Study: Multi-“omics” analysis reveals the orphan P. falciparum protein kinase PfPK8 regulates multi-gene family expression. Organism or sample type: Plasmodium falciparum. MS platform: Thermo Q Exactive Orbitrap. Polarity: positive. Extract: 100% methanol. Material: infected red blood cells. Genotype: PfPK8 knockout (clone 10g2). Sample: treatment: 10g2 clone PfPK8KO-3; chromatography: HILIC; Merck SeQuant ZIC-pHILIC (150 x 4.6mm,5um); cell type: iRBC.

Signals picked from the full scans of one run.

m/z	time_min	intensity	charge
340.225	19.27	3.0e5	-
340.304	19.39	4.2e5	2
453.411	19.39	1.6e5	-
340.216	19.46	4.1e5	-
104.099	19.46	1.8e5	-
244.154	19.49	2.3e5	-
142.948	19.49	1.7e5	-
234.077	19.49	1.3e5	-
358.234	19.49	1.2e5	-
340.204	19.51	2.1e5	-
344.058	19.51	1.3e5	-
322.077	19.52	2.3e5	-
104.099	19.57	4.3e5	-
206.152	19.59	6.8e5	2
340.224	19.64	2.4e5	-
340.216	19.69	5.7e5	2
340.315	19.69	2.9e5	-
453.276	19.69	1.9e5	-
229.155	19.69	1.6e5	-
104.099	19.71	5.4e5	-
104.113	19.71	3.6e5	-
104.095	19.75	1.3e5	-
104.100	19.81	3.5e5	-
104.117	19.82	2.0e5	-
340.224	19.89	3.0e5	-
302.565	19.92	3.8e5	3
227.677	19.92	3.3e5	-
235.173	19.92	2.2e5	-
235.689	19.92	1.7e5	-
122.071	19.96	5.8e5	-
100.112	19.96	3.1e5	-
144.048	19.97	1.9e5	-
526.373	20.14	1.6e5	-
340.806	20.24	1.6e5	-
340.726	20.26	1.3e5	-
340.225	20.33	2.8e5	-
340.216	20.38	4.2e5	-
340.315	20.38	2.0e5	-
351.250	20.41	1.3e5	-
307.212	20.41	1.2e5	-
453.410	20.51	1.4e5	-
340.303	20.57	4.1e5	2
300.202	20.58	2.6e5	-
134.117	20.58	1.3e5	-
340.316	20.70	1.8e5	-
340.216	20.74	3.5e5	2
217.068	20.74	3.4e5	-
203.007	20.84	1.3e5	-
340.203	20.85	1.9e5	2
340.225	20.94	2.8e5	-
185.129	20.99	5.1e5	2
369.249	21.02	9.1e5	1
104.107	21.02	1.9e5	-
179.128	21.09	1.4e6	2
310.169	21.13	4.5e5	1
331.148	21.14	3.4e5	1
175.144	21.20	7.5e5	1
257.933	21.26	1.6e5	-
340.303	21.37	3.2e5	-
104.071	21.43	2.3e5	-
298.187	21.43	2.2e5	-
340.294	21.43	2.2e5	-
189.177	21.49	2.4e5	-
189.145	21.49	1.8e5	-
340.316	21.56	1.3e5	-
340.225	21.61	2.2e5	2
340.205	21.73	1.4e5	-
246.181	21.87	1.5e6	1
97.991	21.91	1.4e5	-
115.087	21.99	4.2e5	1
340.224	21.99	1.4e5	-
155.079	22.01	2.6e5	1
146.165	22.01	1.7e5	-
252.163	22.05	5.1e5	2
123.040	22.05	4.2e5	-
340.303	22.10	1.6e5	2
161.128	22.16	2.4e5	-
189.135	22.35	2.0e5	-
255.098	22.46	2.0e5	-
340.303	22.51	1.2e5	2
147.100	22.62	5.3e5	-
210.109	22.62	3.3e5	-
331.164	22.62	1.7e5	-
413.165	22.62	1.5e5	-
315.187	22.63	4.0e5	-
185.069	22.63	4.0e5	1
147.093	22.65	1.4e5	-
129.102	22.67	2.7e5	-
337.168	22.67	1.4e5	-
315.201	22.68	4.1e5	1
191.102	22.68	3.5e5	-
391.185	22.68	2.4e5	-
316.188	22.68	1.3e5	-
148.110	22.70	2.6e5	-
461.293	22.70	1.9e5	-
477.270	22.70	1.7e5	1
483.275	22.70	1.2e5	1
147.128	22.73	3.3e5	-
226.086	22.73	1.3e5	-
191.077	22.80	2.5e5	-
